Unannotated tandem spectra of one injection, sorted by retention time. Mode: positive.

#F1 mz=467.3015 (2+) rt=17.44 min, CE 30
(73.0292, 102) | (80.0554, 120) | (87.0447, 160) | (89.0605, 999) | (90.0637, 68) | (91.5931, 64) | (102.0684, 153) | (107.0709, 61) | (124.0809, 76) | (133.0863, 859) | (149.1178, 117) | (155.0996, 90) | (177.1122, 355) | (221.1391, 59)

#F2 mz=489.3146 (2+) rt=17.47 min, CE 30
(73.0292, 95) | (80.0556, 114) | (87.0448, 167) | (89.0605, 999) | (91.5918, 139) | (102.0685, 93) | (107.0709, 90) | (124.0813, 95) | (133.0862, 832) | (149.1181, 98) | (155.0995, 113) | (177.1129, 280) | (221.1387, 70) | (283.1767, 80)

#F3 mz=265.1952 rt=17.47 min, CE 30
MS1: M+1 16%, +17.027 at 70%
(59.0502, 116) | (78.9977, 153) | (84.9604, 414) | (87.0447, 98) | (97.0083, 999) | (102.9709, 86) | (127.0731, 597) | (139.0555, 316) | (139.0729, 714) | (145.0180, 106) | (149.0239, 114) | (163.0279, 306) | (181.1016, 101) | (205.0756, 80)

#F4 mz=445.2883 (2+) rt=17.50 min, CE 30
(80.0552, 150) | (87.0448, 141) | (89.0606, 999) | (91.5896, 83) | (91.5955, 90) | (102.0687, 102) | (107.0710, 81) | (124.0811, 86) | (131.0705, 72) | (133.0863, 751) | (149.1179, 89) | (155.0992, 83) | (177.1118, 260) | (199.1257, 95)

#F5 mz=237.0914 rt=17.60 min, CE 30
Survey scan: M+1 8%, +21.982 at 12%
(97.0082, 458) | (106.9926, 556) | (111.0242, 120) | (111.9848, 234) | (125.0031, 999) | (130.9794, 186) | (134.9870, 371) | (152.9978, 738) | (156.0114, 147) | (167.0499, 239) | (174.0215, 180) | (177.0341, 168) | (179.1438, 107) | (195.0450, 164)

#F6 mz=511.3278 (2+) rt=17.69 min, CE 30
(73.0291, 139) | (80.0554, 232) | (87.0449, 139) | (89.0605, 999) | (91.5907, 200) | (102.0680, 87) | (131.0706, 88) | (133.0862, 754) | (149.1177, 121) | (177.1125, 325) | (221.1391, 118) | (320.5887, 88) | (514.2867, 87) | (760.5339, 90)

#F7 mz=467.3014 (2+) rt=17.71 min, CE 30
(73.0291, 124) | (73.0654, 50) | (80.0553, 102) | (87.0447, 133) | (89.0606, 999) | (90.0636, 60) | (91.5916, 50) | (102.0682, 108) | (107.0710, 50) | (124.0810, 103) | (133.0863, 796) | (149.1177, 87) | (155.0990, 68) | (177.1125, 258)

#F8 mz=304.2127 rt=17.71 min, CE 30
(55.0550, 14) | (69.0707, 319) | (70.0740, 13) | (71.0499, 21) | (83.0863, 11) | (89.0606, 13) | (111.1174, 999) | (112.1207, 78) | (199.1696, 64)

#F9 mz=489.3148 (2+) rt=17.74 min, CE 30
(73.0291, 135) | (80.0550, 89) | (87.0447, 129) | (89.0605, 999) | (91.5932, 85) | (102.0681, 151) | (124.0812, 111) | (131.0711, 70) | (133.0863, 899) | (146.0933, 68) | (149.1176, 110) | (155.1001, 79) | (177.1124, 302) | (265.1655, 65)

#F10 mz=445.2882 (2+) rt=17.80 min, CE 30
(69.0706, 52) | (73.0292, 119) | (80.0556, 106) | (87.0446, 158) | (89.0605, 999) | (91.5950, 122) | (102.0681, 118) | (107.0709, 48) | (124.0805, 96) | (133.0862, 750) | (149.1174, 95) | (177.1126, 190) | (359.0294, 55) | (825.1298, 51)

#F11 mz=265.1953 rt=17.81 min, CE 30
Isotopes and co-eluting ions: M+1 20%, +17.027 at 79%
(59.0501, 91) | (78.9979, 104) | (84.9605, 426) | (97.0082, 999) | (127.0733, 696) | (139.0551, 337) | (139.0730, 675) | (145.0179, 89) | (149.0232, 138) | (163.0281, 331) | (181.1022, 108) | (205.0740, 76) | (225.1034, 111) | (241.0912, 76)

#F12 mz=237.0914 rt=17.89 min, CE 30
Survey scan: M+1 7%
(97.0083, 408) | (106.9926, 551) | (111.0240, 105) | (111.9851, 194) | (125.0031, 999) | (130.9793, 178) | (134.9873, 376) | (146.9743, 129) | (152.9978, 750) | (167.0499, 269) | (172.0425, 107) | (174.0217, 139) | (177.0346, 169) | (195.0445, 140)

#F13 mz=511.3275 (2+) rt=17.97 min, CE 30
(87.0447, 178) | (89.0605, 999) | (91.5908, 264) | (97.0654, 75) | (102.0682, 99) | (118.0275, 75) | (133.0863, 881) | (149.1176, 115) | (177.1125, 289) | (245.6391, 92) | (386.3541, 84) | (394.2026, 106) | (409.0571, 88) | (625.3570, 93)

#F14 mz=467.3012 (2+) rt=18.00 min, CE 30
(73.0289, 61) | (80.0551, 100) | (87.0445, 111) | (89.0606, 999) | (90.0636, 56) | (91.5948, 48) | (102.0682, 140) | (124.0809, 78) | (131.0710, 47) | (133.0863, 887) | (134.0900, 56) | (149.1177, 75) | (155.0997, 55) | (177.1123, 287)

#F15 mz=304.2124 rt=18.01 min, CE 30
(55.0550, 12) | (69.0707, 301) | (70.0740, 13) | (71.0499, 20) | (83.0863, 11) | (89.0605, 11) | (111.1174, 999) | (112.1207, 76) | (199.1696, 66)

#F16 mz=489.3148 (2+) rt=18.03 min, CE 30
(73.0291, 108) | (80.0553, 118) | (87.0449, 149) | (89.0606, 999) | (91.5936, 175) | (102.0682, 108) | (107.0710, 70) | (124.0815, 70) | (131.0706, 52) | (133.0863, 821) | (149.1184, 60) | (155.0999, 110) | (177.1119, 264) | (789.8768, 48)

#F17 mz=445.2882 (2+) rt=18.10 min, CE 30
(73.0291, 81) | (80.0553, 125) | (87.0446, 166) | (89.0606, 999) | (91.5896, 84) | (91.5954, 77) | (102.0681, 104) | (133.0862, 769) | (149.1177, 100) | (155.0996, 78) | (177.1125, 278) | (199.1259, 70) | (221.1386, 88) | (359.0281, 71)

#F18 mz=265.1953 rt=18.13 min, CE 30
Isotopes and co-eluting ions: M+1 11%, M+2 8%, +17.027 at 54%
(78.9979, 108) | (84.9606, 375) | (87.0444, 83) | (90.9775, 102) | (97.0082, 999) | (102.9709, 82) | (127.0733, 627) | (139.0552, 296) | (139.0729, 578) | (149.0236, 106) | (163.0280, 286) | (181.1016, 158) | (205.0751, 72) | (225.1022, 71)

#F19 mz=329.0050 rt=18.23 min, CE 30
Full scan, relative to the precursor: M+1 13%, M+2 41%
(90.9775, 21) | (98.9848, 999) | (159.0421, 116) | (174.9929, 96) | (176.9890, 35) | (184.9695, 189) | (226.8936, 41) | (227.0168, 50) | (236.8783, 44) | (254.8902, 58) | (264.8736, 123) | (265.8755, 36) | (282.8828, 95) | (324.9308, 45)

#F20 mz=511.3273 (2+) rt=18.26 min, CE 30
(87.0445, 127) | (89.0606, 999) | (91.5906, 176) | (91.5957, 95) | (119.8174, 76) | (131.0708, 114) | (132.6466, 71) | (133.0863, 905) | (149.1176, 160) | (166.0558, 65) | (177.1130, 287) | (186.2830, 79) | (327.4066, 73) | (1013.2960, 97)

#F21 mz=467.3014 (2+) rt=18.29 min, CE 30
(73.0292, 119) | (73.0653, 50) | (80.0551, 58) | (87.0449, 141) | (89.0606, 999) | (91.5904, 63) | (102.0682, 135) | (124.0810, 88) | (133.0864, 822) | (134.0895, 49) | (146.0947, 54) | (175.0971, 53) | (177.1127, 267) | (221.1391, 71)

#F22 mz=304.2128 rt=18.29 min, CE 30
(55.0550, 12) | (69.0706, 299) | (70.0741, 15) | (71.0499, 19) | (111.1174, 999) | (112.1206, 74) | (199.1695, 62)

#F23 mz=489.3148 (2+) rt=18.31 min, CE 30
(73.0291, 118) | (80.0553, 185) | (87.0449, 189) | (89.0606, 999) | (91.5951, 85) | (102.0681, 134) | (124.0807, 86) | (131.0704, 75) | (133.0863, 857) | (134.0900, 63) | (149.1176, 97) | (175.0958, 55) | (177.1123, 260) | (221.1393, 68)

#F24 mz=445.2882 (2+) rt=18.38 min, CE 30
(73.0291, 98) | (80.0551, 118) | (87.0447, 87) | (89.0605, 999) | (91.5889, 81) | (91.5949, 134) | (102.0683, 122) | (124.0813, 94) | (133.0864, 691) | (149.1178, 148) | (155.0995, 59) | (164.1046, 53) | (177.1122, 310) | (221.1380, 92)

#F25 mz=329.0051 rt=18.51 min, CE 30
(98.9847, 999) | (159.0419, 84) | (174.9930, 73) | (184.9693, 186) | (208.8826, 35) | (226.8941, 45) | (227.0168, 47) | (236.8782, 59) | (254.8897, 40) | (264.8732, 132) | (265.8764, 44) | (282.8832, 60) | (296.9362, 35) | (306.9189, 43)

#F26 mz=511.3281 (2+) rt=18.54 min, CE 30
(71.0770, 67) | (80.0552, 95) | (87.0448, 131) | (89.0606, 999) | (91.5933, 300) | (102.0681, 178) | (117.9223, 74) | (124.0812, 119) | (131.0715, 62) | (133.0862, 800) | (149.1174, 134) | (155.1001, 85) | (177.1121, 197) | (853.2056, 88)

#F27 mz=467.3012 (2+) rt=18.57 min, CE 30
(73.0291, 135) | (80.0553, 116) | (87.0449, 202) | (89.0606, 999) | (90.0635, 64) | (91.5894, 62) | (91.5948, 81) | (102.0680, 170) | (124.0809, 61) | (131.0706, 69) | (133.0863, 950) | (149.1173, 68) | (177.1124, 309) | (221.1381, 56)

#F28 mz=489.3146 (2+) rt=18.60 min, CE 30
(73.0291, 102) | (80.0554, 72) | (87.0448, 171) | (89.0606, 999) | (102.0682, 157) | (124.0810, 71) | (131.0701, 53) | (133.0863, 950) | (134.0896, 72) | (149.1177, 111) | (155.0986, 60) | (164.1048, 58) | (177.1121, 277) | (221.1398, 64)

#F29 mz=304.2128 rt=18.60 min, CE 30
(55.0550, 14) | (69.0707, 297) | (70.0740, 12) | (71.0499, 18) | (83.0863, 10) | (89.0605, 11) | (111.1174, 999) | (112.1207, 80) | (199.1696, 67)

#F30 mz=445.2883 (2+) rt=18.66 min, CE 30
(73.0292, 115) | (80.0550, 116) | (87.0447, 153) | (87.0814, 57) | (89.0605, 999) | (91.5914, 139) | (102.0683, 115) | (124.0811, 105) | (133.0862, 771) | (149.1165, 59) | (170.5018, 48) | (177.1122, 259) | (199.1257, 89) | (359.0265, 54)

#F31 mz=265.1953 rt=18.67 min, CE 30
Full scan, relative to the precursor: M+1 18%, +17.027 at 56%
(59.0501, 93) | (84.9605, 348) | (90.9776, 109) | (97.0082, 999) | (102.9706, 89) | (127.0730, 620) | (139.0553, 356) | (139.0725, 609) | (145.0177, 98) | (163.0276, 238) | (181.0393, 69) | (181.1015, 85) | (205.0752, 82) | (231.9230, 75)

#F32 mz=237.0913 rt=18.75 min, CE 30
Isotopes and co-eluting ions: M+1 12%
(78.9978, 92) | (97.0083, 394) | (106.9926, 587) | (111.0239, 103) | (111.9852, 137) | (125.0030, 999) | (134.9872, 361) | (139.0547, 87) | (149.0241, 112) | (152.9978, 817) | (167.0498, 389) | (177.0343, 188) | (179.1435, 99) | (195.0448, 209)

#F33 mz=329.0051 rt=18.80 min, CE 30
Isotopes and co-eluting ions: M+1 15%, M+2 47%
(90.9773, 40) | (98.9848, 999) | (159.0422, 121) | (174.9930, 84) | (176.9895, 50) | (184.9698, 156) | (226.8953, 46) | (227.0173, 46) | (236.8784, 47) | (254.8884, 38) | (264.8739, 121) | (265.8759, 24) | (282.8841, 76) | (283.8865, 39)

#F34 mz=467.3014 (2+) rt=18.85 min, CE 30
(73.0290, 87) | (80.0553, 82) | (87.0446, 126) | (89.0605, 999) | (91.5897, 56) | (91.5955, 62) | (102.0681, 143) | (107.0711, 65) | (124.0809, 73) | (133.0863, 799) | (134.0899, 51) | (149.1174, 123) | (155.0992, 82) | (177.1124, 313)

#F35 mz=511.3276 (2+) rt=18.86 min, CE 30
(73.0290, 110) | (87.0447, 205) | (89.0605, 999) | (91.5899, 159) | (91.5961, 176) | (102.0679, 135) | (133.0862, 847) | (149.1177, 100) | (177.1129, 303) | (177.6134, 78) | (180.3967, 76) | (221.1384, 122) | (273.4221, 87) | (859.0769, 82)

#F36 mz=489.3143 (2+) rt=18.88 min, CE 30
(73.0291, 85) | (80.0555, 123) | (87.0446, 137) | (89.0606, 999) | (91.5947, 60) | (102.0683, 95) | (107.0710, 48) | (124.0810, 72) | (133.0863, 871) | (134.0898, 61) | (149.1176, 98) | (155.1001, 63) | (177.1130, 333) | (283.1752, 63)

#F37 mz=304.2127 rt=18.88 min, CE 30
(55.0550, 14) | (69.0706, 301) | (70.0741, 11) | (71.0499, 18) | (83.0863, 10) | (89.0606, 10) | (111.1174, 999) | (112.1206, 78) | (199.1695, 67)

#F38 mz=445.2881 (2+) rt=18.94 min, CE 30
(73.0290, 118) | (87.0448, 81) | (89.0605, 999) | (91.5951, 77) | (102.0681, 117) | (124.0818, 75) | (131.0707, 57) | (133.0863, 766) | (134.0901, 62) | (149.1179, 93) | (155.0990, 98) | (177.1125, 288) | (221.1385, 62) | (359.0292, 56)

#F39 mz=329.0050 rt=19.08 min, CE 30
(90.9776, 39) | (98.9848, 999) | (159.0418, 128) | (174.9927, 106) | (176.9889, 34) | (184.9697, 164) | (226.8939, 47) | (227.0163, 53) | (236.8776, 41) | (264.8731, 140) | (265.8762, 35) | (282.8842, 64) | (324.9307, 34) | (325.9332, 35)

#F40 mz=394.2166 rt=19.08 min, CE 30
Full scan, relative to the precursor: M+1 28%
(63.0740, 199) | (66.9137, 167) | (90.9770, 344) | (149.0246, 339) | (150.0273, 413) | (151.0282, 285) | (282.0634, 226) | (334.1642, 250) | (335.1658, 999) | (336.1747, 269)

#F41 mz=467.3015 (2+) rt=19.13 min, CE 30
(73.0291, 126) | (80.0554, 69) | (87.0449, 145) | (89.0605, 999) | (90.0636, 56) | (91.5912, 62) | (102.0681, 120) | (107.0709, 63) | (124.0808, 100) | (133.0863, 785) | (149.1174, 101) | (177.1126, 351) | (199.1256, 52) | (221.1387, 84)

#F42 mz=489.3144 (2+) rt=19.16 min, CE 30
(73.0292, 136) | (80.0560, 79) | (87.0447, 147) | (89.0606, 999) | (91.5917, 92) | (102.0683, 108) | (107.0708, 79) | (124.0809, 54) | (133.0862, 913) | (134.0894, 61) | (155.0991, 57) | (177.1127, 279) | (199.1256, 62) | (221.1391, 79)

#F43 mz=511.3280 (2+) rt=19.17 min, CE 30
(73.0290, 81) | (80.0553, 86) | (87.0449, 127) | (89.0606, 999) | (91.5943, 306) | (133.0862, 790) | (155.1001, 100) | (177.1127, 318) | (276.4968, 88) | (324.7457, 79) | (463.5925, 83) | (652.7766, 101) | (859.2737, 89) | (938.9703, 95)

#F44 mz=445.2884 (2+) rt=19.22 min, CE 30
(73.0291, 123) | (80.0550, 98) | (87.0447, 167) | (89.0605, 999) | (90.0639, 54) | (91.5907, 104) | (102.0684, 98) | (124.0811, 87) | (124.5828, 53) | (133.0862, 792) | (149.1178, 75) | (155.0993, 78) | (177.1124, 193) | (221.1366, 62)

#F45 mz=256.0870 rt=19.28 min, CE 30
(128.9505, 851) | (130.9789, 484) | (131.9739, 290) | (133.1013, 239) | (135.1171, 257) | (139.1110, 318) | (146.9617, 279) | (147.1166, 299) | (156.0104, 311) | (163.9767, 408) | (174.0212, 944) | (203.1801, 999) | (216.0687, 267) | (221.1898, 787)

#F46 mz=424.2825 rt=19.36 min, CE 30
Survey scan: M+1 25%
(89.0605, 999) | (90.9772, 341) | (103.9017, 219) | (133.0865, 619) | (149.1184, 305) | (167.2120, 219) | (253.3163, 280)

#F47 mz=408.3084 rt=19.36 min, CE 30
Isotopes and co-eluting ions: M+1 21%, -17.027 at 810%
(57.0850, 237) | (81.0192, 895) | (90.9772, 505) | (94.0268, 999) | (138.0408, 270) | (254.8892, 357) | (278.2092, 978) | (333.0432, 374) | (405.7505, 326)

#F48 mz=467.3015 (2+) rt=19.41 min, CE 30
(73.0292, 94) | (80.0552, 139) | (87.0447, 123) | (89.0606, 995) | (91.5925, 82) | (102.0681, 137) | (107.0711, 69) | (124.0814, 69) | (133.0863, 999) | (134.0896, 78) | (149.1177, 129) | (155.0996, 72) | (177.1125, 341) | (221.1392, 62)

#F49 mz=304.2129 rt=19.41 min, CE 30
(55.0550, 12) | (69.0707, 308) | (70.0741, 13) | (71.0499, 20) | (89.0606, 10) | (111.1174, 999) | (112.1207, 73) | (199.1696, 65)

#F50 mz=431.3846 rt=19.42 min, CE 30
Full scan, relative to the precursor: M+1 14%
(58.0048, 576) | (89.0600, 999) | (95.1217, 673) | (201.1674, 851) | (237.9698, 698) | (423.7393, 946)

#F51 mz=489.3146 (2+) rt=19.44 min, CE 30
(73.0291, 113) | (80.0550, 122) | (87.0446, 159) | (89.0606, 953) | (91.5926, 94) | (92.3620, 52) | (102.0679, 87) | (124.0813, 114) | (133.0862, 999) | (149.1177, 92) | (177.1118, 271) | (199.1260, 64) | (221.1394, 60) | (442.8784, 57)

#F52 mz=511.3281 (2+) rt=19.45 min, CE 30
(80.0552, 158) | (87.0447, 140) | (89.0606, 999) | (91.1684, 96) | (91.5928, 390) | (124.0811, 213) | (133.0863, 989) | (149.1174, 142) | (177.1120, 482) | (323.2072, 98) | (370.9348, 111) | (380.6729, 101) | (464.3718, 94) | (553.5190, 93)

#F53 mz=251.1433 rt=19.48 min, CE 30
(57.0705, 59) | (59.0501, 349) | (64.0165, 50) | (78.9978, 95) | (80.9488, 54) | (97.0082, 372) | (101.0606, 154) | (101.0966, 86) | (106.9926, 411) | (125.0031, 999) | (139.0546, 74) | (149.0389, 92) | (167.0509, 304) | (209.1005, 110)

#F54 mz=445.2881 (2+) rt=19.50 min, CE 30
(73.0290, 96) | (80.0553, 170) | (87.0447, 116) | (89.0605, 999) | (91.5940, 177) | (102.0681, 84) | (107.0708, 79) | (124.0811, 114) | (133.0863, 901) | (134.0892, 87) | (177.0981, 77) | (177.1119, 329) | (199.1253, 72) | (221.1386, 109)

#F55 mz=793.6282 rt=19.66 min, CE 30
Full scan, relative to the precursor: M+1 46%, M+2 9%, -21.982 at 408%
(81.0193, 856) | (94.0272, 287) | (113.0091, 114) | (136.0735, 76) | (150.0891, 112) | (164.1053, 135) | (178.1206, 146) | (206.1521, 121) | (236.1629, 257) | (248.1636, 82) | (250.1779, 999) | (251.1815, 137) | (266.1737, 299) | (406.2911, 78)

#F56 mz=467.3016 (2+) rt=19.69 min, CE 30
(73.0292, 102) | (80.0553, 68) | (87.0449, 136) | (89.0606, 999) | (102.0683, 109) | (107.0708, 48) | (124.0813, 89) | (131.0707, 59) | (133.0864, 817) | (134.0901, 57) | (146.0941, 70) | (149.1178, 98) | (155.0994, 72) | (177.1127, 224)

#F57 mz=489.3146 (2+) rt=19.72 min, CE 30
(73.0292, 78) | (80.0553, 115) | (87.0450, 206) | (89.0606, 999) | (90.0638, 74) | (91.5920, 85) | (102.0682, 88) | (107.0708, 56) | (124.0813, 70) | (131.0712, 78) | (133.0864, 921) | (149.1180, 100) | (155.0997, 79) | (177.1122, 337)

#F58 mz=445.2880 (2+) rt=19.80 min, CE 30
(73.0290, 95) | (80.0552, 96) | (87.0448, 137) | (89.0605, 999) | (91.5949, 139) | (102.0684, 109) | (107.0708, 69) | (124.0810, 51) | (133.0864, 794) | (149.1175, 73) | (164.1047, 52) | (177.1126, 289) | (221.1392, 68) | (365.3600, 53)

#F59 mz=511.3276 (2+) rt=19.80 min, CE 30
(73.0291, 110) | (80.0552, 177) | (86.7067, 72) | (87.0448, 149) | (89.0606, 999) | (91.5931, 319) | (102.0679, 109) | (127.0730, 274) | (133.0863, 746) | (149.1177, 136) | (152.8967, 87) | (155.0996, 111) | (177.1126, 230) | (650.0862, 78)

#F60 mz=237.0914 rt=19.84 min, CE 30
(78.9979, 88) | (97.0083, 322) | (106.9926, 550) | (111.9851, 142) | (125.0030, 999) | (134.9871, 325) | (149.0238, 119) | (149.0393, 86) | (152.9978, 756) | (167.0499, 310) | (177.0344, 204) | (179.1431, 108) | (195.0446, 185) | (237.0914, 88)

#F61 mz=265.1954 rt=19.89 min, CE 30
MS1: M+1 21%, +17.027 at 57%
(59.0501, 201) | (78.9976, 85) | (84.9607, 456) | (87.0447, 98) | (97.0082, 999) | (102.9710, 79) | (127.0732, 709) | (139.0554, 280) | (139.0729, 742) | (145.0174, 83) | (149.0239, 119) | (163.0283, 323) | (181.1030, 76) | (205.0748, 97)

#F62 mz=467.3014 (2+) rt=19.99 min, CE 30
(73.0293, 67) | (80.0554, 98) | (87.0447, 129) | (89.0606, 999) | (91.5950, 58) | (102.0681, 139) | (107.0709, 69) | (124.0811, 56) | (133.0863, 911) | (149.1174, 102) | (155.0997, 54) | (164.1049, 50) | (177.1124, 305) | (221.1386, 59)

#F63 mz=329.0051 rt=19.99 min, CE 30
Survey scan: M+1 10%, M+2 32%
(98.9848, 999) | (159.0421, 126) | (174.9930, 87) | (176.9895, 43) | (184.9697, 164) | (208.8831, 26) | (226.8947, 46) | (227.0163, 55) | (236.8794, 28) | (246.8620, 29) | (254.8900, 36) | (264.8738, 101) | (282.8846, 50) | (324.9293, 44)

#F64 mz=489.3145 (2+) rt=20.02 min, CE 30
(73.0290, 94) | (80.0554, 120) | (87.0446, 136) | (89.0604, 999) | (91.5904, 74) | (102.0684, 48) | (124.0810, 97) | (131.0703, 42) | (133.0863, 807) | (134.0901, 62) | (149.1176, 94) | (177.1125, 269) | (221.1396, 50) | (583.7230, 42)

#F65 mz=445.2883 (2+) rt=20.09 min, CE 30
(73.0292, 101) | (80.0552, 88) | (87.0447, 129) | (89.0605, 999) | (91.5928, 73) | (102.0683, 107) | (107.0713, 52) | (124.0806, 59) | (133.0864, 733) | (149.1176, 75) | (155.0991, 56) | (177.1119, 250) | (221.1381, 66) | (478.7348, 46)

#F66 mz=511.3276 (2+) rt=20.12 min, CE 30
(80.0552, 97) | (89.0605, 999) | (91.5943, 302) | (104.1079, 114) | (124.0812, 121) | (133.0865, 860) | (155.0985, 119) | (177.1126, 321) | (221.1394, 119) | (262.5144, 92) | (305.4434, 85) | (459.0391, 97) | (541.2627, 93) | (611.5441, 90)

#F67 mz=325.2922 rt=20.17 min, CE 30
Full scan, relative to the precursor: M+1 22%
(75.0268, 302) | (92.1286, 68) | (93.0374, 999) | (116.9287, 61) | (175.8387, 65) | (222.9616, 136) | (302.9056, 84) | (325.2914, 165)

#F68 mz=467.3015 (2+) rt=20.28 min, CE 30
(73.0290, 101) | (73.0654, 59) | (80.0552, 93) | (87.0451, 145) | (89.0605, 999) | (102.0683, 86) | (124.0809, 134) | (133.0863, 813) | (134.0898, 60) | (149.1176, 111) | (177.1123, 312) | (199.1261, 83) | (221.1385, 73) | (294.3145, 67)

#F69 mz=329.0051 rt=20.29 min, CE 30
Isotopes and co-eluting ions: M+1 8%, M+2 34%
(98.9848, 999) | (159.0422, 111) | (174.9922, 75) | (176.9899, 33) | (184.9695, 151) | (208.8841, 25) | (226.8948, 30) | (227.0174, 36) | (236.8777, 46) | (254.8888, 41) | (264.8728, 132) | (282.8843, 60) | (306.9211, 28) | (324.9314, 32)

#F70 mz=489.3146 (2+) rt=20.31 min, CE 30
(73.0291, 127) | (80.0554, 58) | (87.0447, 168) | (89.0605, 999) | (91.5915, 92) | (102.0681, 74) | (124.0809, 70) | (133.0863, 830) | (146.0944, 50) | (149.1176, 67) | (155.0999, 101) | (177.1121, 311) | (199.1255, 57) | (221.1372, 71)

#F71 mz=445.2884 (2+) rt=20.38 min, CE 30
(73.0288, 93) | (80.0552, 166) | (87.0449, 188) | (89.0606, 999) | (91.5896, 85) | (91.5955, 88) | (102.0680, 82) | (107.0707, 50) | (124.0811, 116) | (133.0864, 785) | (149.1176, 92) | (155.0994, 73) | (177.1125, 289) | (199.1253, 55)

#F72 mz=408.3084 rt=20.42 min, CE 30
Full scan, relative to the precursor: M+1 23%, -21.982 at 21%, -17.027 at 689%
(66.0232, 174) | (81.0194, 999) | (84.1001, 203) | (90.9774, 503) | (94.0270, 796) | (102.0882, 190) | (149.0239, 384) | (150.0900, 308) | (160.8108, 200) | (206.1531, 503) | (278.2093, 891) | (391.1640, 245)

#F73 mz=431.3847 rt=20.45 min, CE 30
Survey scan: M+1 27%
(90.9776, 999) | (140.9769, 619) | (232.1232, 660) | (244.9540, 607)

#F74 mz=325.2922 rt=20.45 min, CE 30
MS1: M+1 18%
(60.0451, 134) | (75.0268, 454) | (93.0374, 999) | (108.8514, 86) | (135.0834, 169) | (154.0499, 86) | (164.9093, 79) | (170.8871, 95) | (170.9595, 99) | (213.8696, 90) | (222.9611, 162) | (232.8549, 104) | (284.2953, 218) | (325.2934, 263)

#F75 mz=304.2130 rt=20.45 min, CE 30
(55.0551, 13) | (69.0707, 295) | (70.0741, 13) | (71.0499, 19) | (89.0605, 10) | (111.1174, 999) | (112.1206, 78) | (199.1696, 67)

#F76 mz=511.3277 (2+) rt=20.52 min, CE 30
(73.0295, 85) | (80.0555, 105) | (87.0446, 141) | (89.0605, 999) | (91.5938, 234) | (107.0706, 77) | (111.8958, 83) | (133.0864, 751) | (177.1123, 287) | (221.1378, 104) | (238.4087, 84) | (250.0291, 77) | (386.2448, 81) | (547.5602, 94)

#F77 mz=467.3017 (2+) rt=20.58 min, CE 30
(73.0290, 89) | (80.0553, 79) | (87.0447, 128) | (89.0605, 999) | (91.5909, 80) | (102.0683, 99) | (107.0711, 88) | (124.0808, 93) | (131.0709, 52) | (133.0863, 858) | (134.0894, 52) | (149.1175, 101) | (155.0994, 119) | (177.1123, 269)

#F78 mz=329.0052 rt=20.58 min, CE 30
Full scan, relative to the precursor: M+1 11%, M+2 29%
(90.9772, 24) | (98.9848, 999) | (159.0421, 120) | (174.9925, 81) | (184.9698, 141) | (226.8928, 29) | (236.8780, 21) | (254.8884, 27) | (264.8740, 94) | (265.8754, 24) | (282.8850, 54) | (283.8872, 21) | (286.9342, 21) | (306.9189, 24)

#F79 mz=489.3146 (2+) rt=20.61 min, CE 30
(73.0291, 82) | (73.0658, 61) | (80.0553, 150) | (87.0447, 167) | (89.0606, 999) | (91.5922, 73) | (102.0682, 117) | (124.0811, 152) | (133.0863, 974) | (146.0947, 61) | (149.1176, 81) | (155.0995, 70) | (177.1120, 244) | (199.1254, 58)

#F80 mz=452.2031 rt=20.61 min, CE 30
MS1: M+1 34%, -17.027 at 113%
(57.0343, 290) | (75.0450, 448) | (90.9774, 117) | (93.0555, 999) | (118.8572, 97) | (132.0448, 370) | (133.0476, 101) | (150.0559, 120) | (152.9539, 99) | (195.8797, 106) | (269.0927, 196) | (325.1213, 172) | (356.1888, 109) | (417.1660, 216)

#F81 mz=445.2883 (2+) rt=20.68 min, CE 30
(73.0290, 78) | (80.0554, 124) | (87.0447, 129) | (89.0605, 999) | (91.5932, 103) | (102.0682, 150) | (107.0708, 86) | (124.0812, 117) | (133.0863, 899) | (149.1184, 99) | (155.0995, 75) | (177.1125, 344) | (199.1251, 66) | (221.1391, 104)

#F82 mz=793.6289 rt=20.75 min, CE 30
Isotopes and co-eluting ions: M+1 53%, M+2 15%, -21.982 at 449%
(81.0194, 959) | (94.0272, 318) | (108.0426, 89) | (113.0092, 120) | (122.0584, 105) | (150.0898, 89) | (164.1052, 133) | (178.1211, 135) | (192.1366, 93) | (206.1517, 158) | (236.1627, 296) | (250.1782, 999) | (251.1827, 88) | (266.1723, 150)

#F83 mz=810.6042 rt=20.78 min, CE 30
(276.2915, 985) | (341.9752, 877) | (592.5081, 959) | (806.3690, 999)

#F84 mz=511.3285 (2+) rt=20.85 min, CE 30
(73.0293, 92) | (80.0552, 116) | (87.0448, 134) | (89.0607, 999) | (91.5939, 274) | (102.0683, 92) | (107.0710, 96) | (124.0812, 143) | (127.0733, 866) | (133.0862, 812) | (143.3158, 83) | (177.1124, 377) | (221.1390, 116) | (284.1521, 141)

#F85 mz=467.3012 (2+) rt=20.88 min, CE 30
(73.0292, 92) | (80.0550, 96) | (87.0448, 138) | (89.0605, 999) | (91.5918, 81) | (102.0685, 106) | (107.0712, 41) | (124.0812, 69) | (133.0863, 740) | (134.0898, 49) | (146.0938, 60) | (149.1180, 87) | (177.1125, 205) | (221.1386, 56)

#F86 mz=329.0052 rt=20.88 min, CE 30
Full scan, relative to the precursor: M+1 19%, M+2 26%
(98.9848, 999) | (159.0420, 100) | (174.9931, 84) | (176.9901, 33) | (184.9697, 159) | (208.8833, 44) | (226.8950, 30) | (227.0168, 76) | (236.8790, 45) | (254.8896, 44) | (258.1702, 25) | (264.8723, 102) | (282.8842, 54) | (324.9298, 35)

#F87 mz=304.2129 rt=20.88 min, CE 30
(55.0550, 13) | (69.0707, 299) | (70.0741, 12) | (71.0500, 19) | (89.0605, 11) | (111.1175, 999) | (112.1208, 77) | (199.1697, 66)

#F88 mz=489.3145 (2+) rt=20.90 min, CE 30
(73.0292, 69) | (80.0554, 103) | (87.0449, 159) | (89.0606, 999) | (90.0639, 48) | (91.5937, 58) | (102.0684, 127) | (131.0706, 59) | (133.0863, 752) | (134.0898, 56) | (149.1176, 114) | (155.0992, 73) | (177.1127, 253) | (221.1387, 77)

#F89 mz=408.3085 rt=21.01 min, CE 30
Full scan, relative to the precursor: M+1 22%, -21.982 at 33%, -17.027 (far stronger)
(81.0192, 953) | (90.9771, 999) | (127.0269, 326) | (149.0243, 488) | (192.1359, 383) | (236.1634, 374) | (250.1773, 574)

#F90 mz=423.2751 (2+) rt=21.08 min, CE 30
(73.0295, 118) | (80.0554, 143) | (89.0608, 999) | (90.0638, 127) | (90.9772, 234) | (91.5942, 454) | (133.0861, 622) | (149.0230, 165) | (177.1127, 354) | (246.6370, 134) | (775.7745, 160)

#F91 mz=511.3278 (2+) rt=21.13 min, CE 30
(73.0292, 88) | (87.0446, 174) | (89.0606, 999) | (91.5942, 152) | (102.0683, 215) | (133.0861, 795) | (155.0997, 127) | (177.1131, 435) | (213.6860, 96) | (221.1393, 118) | (249.2035, 103) | (446.4660, 104) | (893.6427, 95) | (952.7233, 108)

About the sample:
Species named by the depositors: Reticulitermes speratus
MS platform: Q Exactive
Run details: isolate: SQMC_MT552; sex: female; tissue: Secondary queen midgut content; organism: Reticulitermes speratus
